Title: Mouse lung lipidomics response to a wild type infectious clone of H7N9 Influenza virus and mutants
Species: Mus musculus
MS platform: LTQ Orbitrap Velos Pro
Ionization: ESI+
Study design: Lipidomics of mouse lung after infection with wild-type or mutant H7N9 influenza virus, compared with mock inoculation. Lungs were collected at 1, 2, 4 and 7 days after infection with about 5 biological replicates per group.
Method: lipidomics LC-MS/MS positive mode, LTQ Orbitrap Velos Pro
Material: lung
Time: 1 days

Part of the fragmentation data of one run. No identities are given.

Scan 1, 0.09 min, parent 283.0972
Main peaks (over 20%)	265.1653
Other peaks (up to 20%)	140.8380, 171.0778, 177.0801, 185.0421, 199.2010, 223.1697, 225.1456, 227.1417, 242.1765, 247.2625, 255.1635, 256.1626, 266.2401

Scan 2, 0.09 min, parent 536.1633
Main peaks (over 20%)	149.0445, 281.0506, 299.0612, 344.9756, 415.0359
Other peaks (up to 20%)	147.0654, 167.0549, 221.0837, 223.0629, 225.0425, 239.0941, 326.9647, 341.0173, 359.0278

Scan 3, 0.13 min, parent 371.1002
Main peaks (over 20%)	116.9679, 195.0357, 279.9565
Other peaks (up to 20%)	111.0439, 159.0148, 192.8970, 268.9492, 283.0976, 285.0094, 289.9519, 310.9963, 329.0069, 353.0430, 355.0696

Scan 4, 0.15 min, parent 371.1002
Main peaks (over 20%)	194.9464, 259.0828, 328.9624, 355.0506
Other peaks (up to 20%)	111.0060, 128.9893, 147.0785, 241.1739, 294.9582, 310.8549, 326.2216, 353.1157, 354.3633, 371.0995

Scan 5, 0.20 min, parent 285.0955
Main peaks (over 20%)	241.0951, 285.0953
Other peaks (up to 20%)	160.9762, 175.0101, 175.0283, 191.0233, 192.0265, 193.0217, 200.0686, 203.0170, 222.9686, 244.0878, 244.1084, 256.0982

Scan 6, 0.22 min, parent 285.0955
Main peaks (over 20%)	241.0648, 256.0582, 267.1207
Other peaks (up to 20%)	201.0829, 214.0323, 223.0522, 225.2147, 239.1950, 240.1035, 242.0784, 243.2310, 244.0525, 268.0919, 283.1061

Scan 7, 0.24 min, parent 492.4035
Main peaks (over 20%)	447.2888, 474.2945
Other peaks (up to 20%)	369.3603, 406.1059, 411.2424, 415.4901, 421.1695, 429.2598, 434.5116, 446.4606, 449.0138, 449.9503, 465.2172, 475.1908

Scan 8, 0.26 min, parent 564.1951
Main peaks (over 20%)	215.2022, 375.1552, 452.1434, 476.9208, 481.2148, 493.2486, 504.4324, 519.5541, 521.0161, 536.4609, 545.8643, 546.5295, 547.4050, 548.1602

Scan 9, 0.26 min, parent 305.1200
Main peaks (over 20%)	193.0215, 234.0891, 281.9541
Other peaks (up to 20%)	128.9536, 149.0127, 166.0158, 175.0284, 191.0236, 191.0484, 206.9767, 219.0783, 234.0606, 261.1030, 291.9495

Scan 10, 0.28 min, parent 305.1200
Main peaks (over 20%)	137.0461, 191.1681, 219.0263, 234.0762, 244.9778, 259.2707, 261.1385, 262.2147, 287.2616, 288.2635
Other peaks (up to 20%)	129.0563, 233.2072, 260.2357, 276.0303

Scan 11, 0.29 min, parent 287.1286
Main peaks (over 20%)	177.0672, 205.0477
Other peaks (up to 20%)	97.0048, 225.0139, 227.0299, 243.0904

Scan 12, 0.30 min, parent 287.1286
Main peaks (over 20%)	176.9990, 204.9604, 226.9846, 244.1441, 269.2170, 270.1581
Other peaks (up to 20%)	217.1238, 224.9528, 227.9956, 231.1409, 243.1420, 246.0396, 258.1242, 265.7505

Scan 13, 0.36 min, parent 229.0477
Main peaks (over 20%)	185.0025, 212.0591
Other peaks (up to 20%)	155.1021, 157.0630, 169.0076, 183.1757, 184.1654, 186.0440, 187.9807, 211.1002, 212.9028

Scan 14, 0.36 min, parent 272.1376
Main peaks (over 20%)	98.9753, 212.0687, 228.0876, 229.0955, 272.1378
Other peaks (up to 20%)	116.9858, 158.0220, 184.0377, 185.0453, 186.0533, 188.0694, 203.0322, 229.0480, 230.0798

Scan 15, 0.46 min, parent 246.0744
Main peaks (over 20%)	203.0322, 246.0745
Other peaks (up to 20%)	158.0221, 186.0533, 201.0166

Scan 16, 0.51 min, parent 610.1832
Main peaks (over 20%)	221.0838, 285.0093, 355.0694
Other peaks (up to 20%)	149.0447, 167.0553, 239.0944, 266.9988, 281.0509, 299.0614, 344.9760, 400.9841, 415.0360, 418.9951, 425.3267

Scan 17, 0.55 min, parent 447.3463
Main peaks (over 20%)	141.0110, 289.0793, 307.1905, 431.1440
Other peaks (up to 20%)	99.1138, 148.9471, 288.2836, 290.0826, 358.9809, 366.2114, 387.0190, 406.6964, 429.1385, 430.1309

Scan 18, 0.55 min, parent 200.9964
Main peaks (over 20%)	118.9673, 142.0035, 157.0269, 159.0062, 159.9700, 160.0138, 177.9804
Other peaks (up to 20%)	100.9568, 125.9722, 139.9878, 140.9957, 170.0096, 173.9931, 185.0329

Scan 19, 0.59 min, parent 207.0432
Main peaks (over 20%)	151.0409, 166.0385, 189.1283
Other peaks (up to 20%)	107.0782, 111.1181, 132.9983, 135.0502, 147.0461, 149.1782, 161.0025, 163.0948, 164.0807, 190.1264, 193.0007

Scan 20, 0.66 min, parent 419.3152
Main peaks (over 20%)	127.0240, 275.1602, 293.2222
Other peaks (up to 20%)	149.0066, 274.3002, 289.3315, 360.0295, 361.1077, 370.8350, 373.2360, 375.1312, 377.9002, 401.2171, 402.2197

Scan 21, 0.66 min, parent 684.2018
Main peaks (over 20%)	149.0447, 221.0834, 225.0423, 285.0094, 341.0175, 355.0688, 359.0276, 429.0881
Other peaks (up to 20%)	167.0558, 239.0942, 281.0500, 299.0612, 400.9843, 418.9951

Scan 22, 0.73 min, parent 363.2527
Main peaks (over 20%)	149.0230, 205.0477
Other peaks (up to 20%)	104.9930, 184.2165, 191.7887, 237.0202, 307.0062

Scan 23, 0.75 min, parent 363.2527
Main peaks (over 20%)	99.0898, 149.0096, 247.0636, 265.0284, 345.1260
Other peaks (up to 20%)	205.0695, 282.2242, 304.1644, 317.8633, 319.2828, 321.0529, 321.8387, 322.7343, 346.3304

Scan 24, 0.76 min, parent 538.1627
Main peaks (over 20%)	149.0447, 151.0416, 281.0508, 282.0510, 283.0482, 299.0612, 300.0613, 301.0585, 346.9739, 417.0343
Other peaks (up to 20%)	167.0550, 221.0840, 343.0139, 361.0255

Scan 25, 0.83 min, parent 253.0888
Main peaks (over 20%)	217.1206, 235.1758
Other peaks (up to 20%)	111.0720, 137.0912, 171.1929, 193.0509, 194.0154, 195.1112, 196.9034, 207.1348, 209.0431, 209.9682, 211.0560, 211.8934

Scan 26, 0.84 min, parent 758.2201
Main peaks (over 20%)	149.0448, 221.0840, 225.0422, 239.0954, 281.0508, 299.0615, 341.0178, 355.0690, 359.0280, 415.0353
Other peaks (up to 20%)	167.0553, 285.0086, 344.9778, 429.0896

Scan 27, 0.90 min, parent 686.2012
Main peaks (over 20%)	343.0484, 357.0846, 429.1179, 430.1097, 431.1116
Other peaks (up to 20%)	221.0390, 283.0971, 341.1064, 342.1170, 355.1318, 356.0748, 447.3637, 667.6359, 669.0812

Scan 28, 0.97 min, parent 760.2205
Main peaks (over 20%)	281.0947, 282.0141, 283.0740, 341.1560, 355.1056, 429.1703, 431.1777, 502.9571, 504.2422, 505.2069, 742.9458
Other peaks (up to 20%)	370.9945, 430.1285, 506.3115

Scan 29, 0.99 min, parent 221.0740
Main peaks (over 20%)	161.0149, 161.9640, 165.1633, 175.1165, 175.9645, 180.0161, 193.1674, 203.1281
Other peaks (up to 20%)	121.1581, 123.0747, 136.9924, 177.1158, 185.1131, 204.1397

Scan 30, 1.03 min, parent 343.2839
Main peaks (over 20%)	118.9682, 231.1072, 240.2250, 243.0235, 283.1570, 298.2117, 302.0151, 325.1937, 325.9591
Other peaks (up to 20%)	255.2656, 299.1006, 303.0762, 308.1953, 313.0692

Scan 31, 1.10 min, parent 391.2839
Main peaks (over 20%)	113.0635, 148.9558, 279.1159
Other peaks (up to 20%)	71.1023, 166.9829, 261.0922, 373.2628, 374.1617

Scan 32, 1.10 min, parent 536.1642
Main peaks (over 20%)	149.0446, 281.0508, 299.0613, 344.9757, 415.0362
Other peaks (up to 20%)	147.0654, 167.0551, 221.0836, 223.0631, 225.0420, 239.0945, 326.9655, 341.0181, 359.0280

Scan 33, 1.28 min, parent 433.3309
Main peaks (over 20%)	98.9841, 208.9523, 210.9495
Other peaks (up to 20%)	149.0229, 171.0723, 188.2337, 320.9188, 322.9151, 324.0085, 337.2915, 394.3629, 403.2459

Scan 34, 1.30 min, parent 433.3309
Main peaks (over 20%)	320.9124, 322.9334
Other peaks (up to 20%)	99.0703, 127.1099, 141.0817, 275.1884, 289.2753, 293.1794, 318.8905, 322.0266, 323.8119, 391.9386, 415.0244, 416.2549

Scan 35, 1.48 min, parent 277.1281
Main peaks (over 20%)	191.0610, 203.0471, 204.9936, 206.0022, 231.0418, 233.0960, 234.0771, 259.1685, 260.1827
Other peaks (up to 20%)	165.1347, 219.1684, 235.1574, 235.9922, 241.2239

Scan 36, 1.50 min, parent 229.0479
Main peaks (over 20%)	156.9821, 169.0213, 171.0861, 211.1010, 212.2006
Other peaks (up to 20%)	127.1015, 147.1608, 155.1967, 173.0847, 183.0648, 185.1660, 187.9864, 193.2254, 194.2178

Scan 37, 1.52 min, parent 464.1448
Main peaks (over 20%)	419.3239, 447.1634
Other peaks (up to 20%)	123.1136, 127.0690, 275.2265, 304.1891, 348.2698, 401.2440, 404.1606, 418.4655, 421.0998, 422.8019, 446.1494, 453.3247

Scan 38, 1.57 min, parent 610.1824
Main peaks (over 20%)	221.0838, 285.0091, 355.0691
Other peaks (up to 20%)	149.0446, 167.0553, 239.0943, 266.9979, 281.0507, 299.0613, 344.9760, 400.9838, 415.0359, 418.9945, 425.3249

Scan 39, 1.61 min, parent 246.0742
Main peaks (over 20%)	203.0320, 246.0743
Other peaks (up to 20%)	158.0220, 186.0531, 201.0164

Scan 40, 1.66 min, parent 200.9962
Main peaks (over 20%)	142.0033, 157.0268, 159.9698, 177.9802
Other peaks (up to 20%)	100.9567, 118.9672, 133.9906, 140.9956, 159.0059, 160.0135, 170.0094, 173.9928, 175.0375, 185.0328

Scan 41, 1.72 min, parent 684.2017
Main peaks (over 20%)	149.0447, 221.0839, 225.0425, 341.0175, 355.0694, 359.0281, 429.0878
Other peaks (up to 20%)	167.0549, 239.0944, 281.0508, 285.0093, 299.0621, 400.9852, 418.9941

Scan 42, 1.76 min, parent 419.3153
Main peaks (over 20%)	127.0253, 275.0591, 293.0802
Other peaks (up to 20%)	71.0492, 85.0928, 149.0065, 356.2646, 359.3373, 374.1855, 377.7981, 378.7273, 401.1755, 402.1681, 403.4928

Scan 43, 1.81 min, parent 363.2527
Main peaks (over 20%)	99.0305, 246.9887
Other peaks (up to 20%)	148.9914, 245.1422, 247.9737, 258.0441, 265.0658, 318.1176, 321.2845, 321.9004, 327.0264, 345.1116, 345.8096

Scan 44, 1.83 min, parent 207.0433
Main peaks (over 20%)	147.0504, 166.1468, 189.1992
Other peaks (up to 20%)	73.1001, 93.0356, 109.1201, 121.1576, 137.1775, 145.9016, 149.0555, 151.1221, 171.0478

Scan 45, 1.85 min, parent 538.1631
Main peaks (over 20%)	149.0446, 151.0412, 281.0507, 282.0510, 283.0477, 299.0612, 300.0614, 301.0585, 346.9741, 417.0342
Other peaks (up to 20%)	167.0554, 361.0258, 415.0351, 416.0358

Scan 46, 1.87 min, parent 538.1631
Main peaks (over 20%)	505.1263, 521.1663
Other peaks (up to 20%)	281.0079, 282.0171, 283.0553, 520.5226

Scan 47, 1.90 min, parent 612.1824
Main peaks (over 20%)	149.0446, 221.0834, 285.0089, 287.0061, 355.0693, 356.0699, 357.0671
Other peaks (up to 20%)	239.0945, 281.0513, 283.0483, 299.0612, 301.0578, 402.9802, 417.0327

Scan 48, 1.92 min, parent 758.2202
Main peaks (over 20%)	149.0446, 221.0841, 225.0426, 281.0509, 299.0613, 341.0172, 344.9751, 355.0691, 359.0285, 415.0356
Other peaks (up to 20%)	167.0551, 239.0944, 285.0103, 429.0898

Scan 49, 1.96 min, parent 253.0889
Main peaks (over 20%)	195.1628, 217.2194, 235.2096
Other peaks (up to 20%)	141.1307, 147.0985, 165.0226, 175.1154, 177.0850, 197.1589, 207.1874, 209.0685, 211.1275, 211.9351, 236.2166

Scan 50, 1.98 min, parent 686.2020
Main peaks (over 20%)	429.0948, 430.0897, 431.1063
Other peaks (up to 20%)	341.0460, 342.0866, 343.0516, 355.1188, 356.1314, 357.1544, 371.1944, 605.6089, 641.5229, 653.2477, 668.6987

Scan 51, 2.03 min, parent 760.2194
Main peaks (over 20%)	280.9548, 282.0465, 282.9857, 429.1057, 430.0887, 431.1376, 503.0466, 504.1349, 505.0820
Other peaks (up to 20%)	343.0341, 355.0209, 357.0688, 415.0047, 742.4432

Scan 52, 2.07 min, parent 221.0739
Main peaks (over 20%)	161.0941, 165.1379, 179.0853, 193.1445, 203.1774
Other peaks (up to 20%)	123.1521, 147.0291, 161.9598, 176.0009, 179.9476, 185.1250, 188.9295, 202.2378, 204.1151

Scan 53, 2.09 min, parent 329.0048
Main peaks (over 20%)	250.9892, 252.9605
Other peaks (up to 20%)	174.9640, 177.0288, 255.1242, 263.3145, 284.2881, 311.1103, 312.2089

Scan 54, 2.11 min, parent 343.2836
Main peaks (over 20%)	119.0725, 231.0940, 243.1539, 281.0158, 298.1888, 301.8597, 325.1902, 326.2960
Other peaks (up to 20%)	101.0803, 109.0520, 284.1472, 298.8765, 299.7841, 327.3203

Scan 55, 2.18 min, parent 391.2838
Main peaks (over 20%)	113.0925, 148.9952, 261.0715, 279.1335
Other peaks (up to 20%)	166.9585, 346.1555

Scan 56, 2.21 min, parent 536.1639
Main peaks (over 20%)	149.0446, 281.0506, 299.0613, 344.9757, 415.0358
Other peaks (up to 20%)	147.0654, 167.0551, 221.0837, 223.0630, 225.0427, 239.0945, 326.9652, 341.0171, 359.0278

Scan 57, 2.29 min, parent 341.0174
Main peaks (over 20%)	281.2117, 284.9963, 295.2562, 296.1128, 300.0435, 305.1595, 322.9890, 324.8132, 325.9060
Other peaks (up to 20%)	211.1289, 243.2702, 253.1890, 277.9244, 283.1000

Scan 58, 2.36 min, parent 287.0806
Main peaks (over 20%)	177.1029
Other peaks (up to 20%)	205.0743, 225.0065, 227.1224, 228.0937, 242.1951, 244.0826, 245.1990, 246.1562, 252.1288, 269.1639, 270.2225

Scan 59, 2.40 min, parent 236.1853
Main peaks (over 20%)	159.1121, 195.0042, 195.8847, 218.2011, 219.0919
Other peaks (up to 20%)	95.1012, 101.0361, 138.0580, 176.0223, 177.2097, 180.0621, 192.1436, 209.1247, 227.1881

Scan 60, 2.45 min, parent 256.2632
Main peaks (over 20%)	216.0336, 238.1924
Other peaks (up to 20%)	110.0913, 122.1067, 129.1016, 139.1516, 143.1821, 154.1521, 168.9458, 197.0064, 210.1373, 214.1452, 221.1425, 239.0728

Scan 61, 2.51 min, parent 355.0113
Main peaks (over 20%)	103.0377, 175.0684, 267.0764, 293.0736, 309.0563, 313.8849, 337.1308, 338.2321
Other peaks (up to 20%)	104.1369, 176.0941, 281.3257, 294.9366, 310.2753, 336.3425

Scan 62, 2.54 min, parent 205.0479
Main peaks (over 20%)	164.0405
Other peaks (up to 20%)	145.0050, 149.1920, 159.1274, 163.1159, 187.1417, 187.9660, 194.9848

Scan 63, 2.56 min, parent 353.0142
Main peaks (over 20%)	311.9149, 335.1734
Other peaks (up to 20%)	96.9714, 139.1062, 179.1599, 268.9318, 290.2137, 293.1375, 307.1985, 308.2365, 309.0242, 311.0988, 317.3418, 333.0265

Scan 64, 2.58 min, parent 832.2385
Main peaks (over 20%)	280.9841, 355.0111, 503.1818
Other peaks (up to 20%)	221.0573, 265.0786, 267.0052, 295.0684, 341.0563, 356.0568, 429.0168, 577.3667, 647.5591, 751.7217, 814.5117

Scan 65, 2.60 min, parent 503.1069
Main peaks (over 20%)	281.0531, 341.1624, 415.0288, 440.4626, 458.1454, 485.4169, 486.3085
Other peaks (up to 20%)	309.0810, 357.0932, 405.4377, 439.3312, 443.0958, 457.1461, 496.3927

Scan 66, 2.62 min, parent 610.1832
Main peaks (over 20%)	221.0838, 285.0092, 299.0614, 355.0693
Other peaks (up to 20%)	149.0446, 167.0548, 225.0427, 239.0943, 266.9984, 281.0508, 344.9757, 400.9841, 415.0356, 418.9944

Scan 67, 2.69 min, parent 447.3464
Main peaks (over 20%)	141.0474, 289.0636, 307.1434, 391.1586, 430.2426, 431.0394
Other peaks (up to 20%)	85.1127, 99.1378, 148.9436, 311.3286, 349.0615, 384.2443, 402.2238, 429.3263

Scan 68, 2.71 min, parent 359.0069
Main peaks (over 20%)	299.0455, 313.1129, 314.1705, 317.1082, 327.2172, 340.2224, 341.1628, 342.2391
Other peaks (up to 20%)	261.1073, 278.1744, 295.2749, 297.0236, 303.0992, 315.0323

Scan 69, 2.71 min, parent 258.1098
Main peaks (over 20%)	104.1068, 258.1096
Other peaks (up to 20%)	124.9996, 184.0728

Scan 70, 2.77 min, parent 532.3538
Main peaks (over 20%)	375.1720, 431.2344, 487.2968
Other peaks (up to 20%)	319.1091, 532.3546

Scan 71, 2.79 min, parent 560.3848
Main peaks (over 20%)	341.2571, 479.2965, 487.2997, 497.2532, 515.4633, 542.3981, 543.2853
Other peaks (up to 20%)	251.1485, 417.3372, 431.4241, 460.7896, 463.2439, 528.1860, 551.6578

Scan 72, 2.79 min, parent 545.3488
Main peaks (over 20%)	464.4631, 482.3602, 485.5357, 488.6635, 500.3600, 527.4524, 528.4373
Other peaks (up to 20%)	369.2302, 398.2625, 444.9609, 468.2695, 483.1591, 489.4243, 505.1266

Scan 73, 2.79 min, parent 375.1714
Main peaks (over 20%)	263.0464, 319.1090
Other peaks (up to 20%)	375.1717

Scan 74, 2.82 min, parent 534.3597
Main peaks (over 20%)	376.1751, 377.1774, 432.2365, 433.2398, 489.3022
Other peaks (up to 20%)	149.9414, 263.0315, 303.9415, 314.1763, 349.0325, 375.1718, 431.2323, 488.3003, 534.3630

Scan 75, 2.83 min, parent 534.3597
Main peaks (over 20%)	488.3358, 489.2790
Other peaks (up to 20%)	431.2489, 432.2344, 433.2133, 487.3615, 489.9521

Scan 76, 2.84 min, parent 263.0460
Main peaks (over 20%)	183.0359, 199.1174, 200.1863, 217.1422, 235.1092, 245.0778
Other peaks (up to 20%)	119.1308, 163.0898, 189.1799, 205.2366, 207.0277, 226.0744, 227.1487, 228.2482

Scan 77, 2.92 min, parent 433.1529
Main peaks (over 20%)	279.1045, 321.0487, 377.1206
Other peaks (up to 20%)	159.1850, 215.1184, 223.0357, 244.9724, 271.2942, 322.9727, 335.1932, 376.2328, 378.2080, 415.2349, 416.3351

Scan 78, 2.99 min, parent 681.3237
Main peaks (over 20%)	116.9678, 195.0357
Other peaks (up to 20%)	147.8606, 184.0736, 261.9156, 467.9943, 535.0966, 666.1408

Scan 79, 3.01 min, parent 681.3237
Main peaks (over 20%)	194.9993, 663.4286
Other peaks (up to 20%)	341.3510, 496.5423, 583.6656, 600.6002, 618.4447, 621.3800, 625.2560, 635.5052, 636.5402, 662.8002, 664.4631, 666.3442

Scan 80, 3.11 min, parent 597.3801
Main peaks (over 20%)	579.3259, 580.2963
Other peaks (up to 20%)	425.1921, 443.2371, 504.1069, 505.2426, 524.1868, 534.4696, 537.2541, 541.2438, 552.3382, 554.4120, 570.3890, 588.5154

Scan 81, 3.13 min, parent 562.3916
Main peaks (over 20%)	487.3185, 499.2514, 517.4146, 544.3621, 545.3513
Other peaks (up to 20%)	123.0943, 325.2247, 432.3495, 481.3721, 488.3614, 502.4114, 516.3656, 527.4283, 553.8561

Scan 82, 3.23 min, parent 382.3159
Main peaks (over 20%)	103.0667, 175.0397, 337.0498, 364.1749
Other peaks (up to 20%)	319.2476, 322.2166, 346.3470, 365.1718, 373.7380

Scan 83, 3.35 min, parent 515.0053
Main peaks (over 20%)	104.9922, 186.9950
Other peaks (up to 20%)	120.9660, 144.9277, 202.9688, 268.9980

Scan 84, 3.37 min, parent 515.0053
Main peaks (over 20%)	350.9020, 432.9948
Other peaks (up to 20%)	268.9724, 366.9393, 385.2406, 416.9998, 457.1528, 471.0115, 483.0798, 506.0029

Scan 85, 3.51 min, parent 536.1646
Main peaks (over 20%)	149.0446, 281.0507, 299.0613, 344.9756, 415.0359
Other peaks (up to 20%)	147.0653, 167.0550, 221.0838, 223.0630, 225.0424, 239.0941, 326.9654, 341.0171, 359.0280

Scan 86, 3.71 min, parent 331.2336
Main peaks (over 20%)	185.0713, 199.0736
Other peaks (up to 20%)	187.0902, 256.1429

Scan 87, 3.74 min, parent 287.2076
Main peaks (over 20%)	177.0248, 255.1697
Other peaks (up to 20%)	155.1580, 185.1540, 255.9875, 269.2188, 270.1672

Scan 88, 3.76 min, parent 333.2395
Main peaks (over 20%)	185.1149, 186.1183, 187.1208
Other peaks (up to 20%)	188.1219, 189.0943, 199.1486, 200.1277, 201.1353, 256.2122, 257.2031, 258.1696

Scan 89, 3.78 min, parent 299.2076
Main peaks (over 20%)	198.1621
Other peaks (up to 20%)	155.1290, 184.1718, 199.1513, 210.1745, 256.1362, 267.2341, 281.1660

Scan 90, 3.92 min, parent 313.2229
Main peaks (over 20%)	171.1412, 201.1366
Other peaks (up to 20%)	169.1473, 199.0612, 205.0868, 237.1391, 238.2056, 239.0283, 268.1634, 268.9756, 281.2739, 285.2692, 295.2365, 296.2493

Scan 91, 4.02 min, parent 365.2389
Main peaks (over 20%)	174.1485, 256.1286
Other peaks (up to 20%)	116.0699, 156.1377, 224.1024, 232.1902, 288.1553
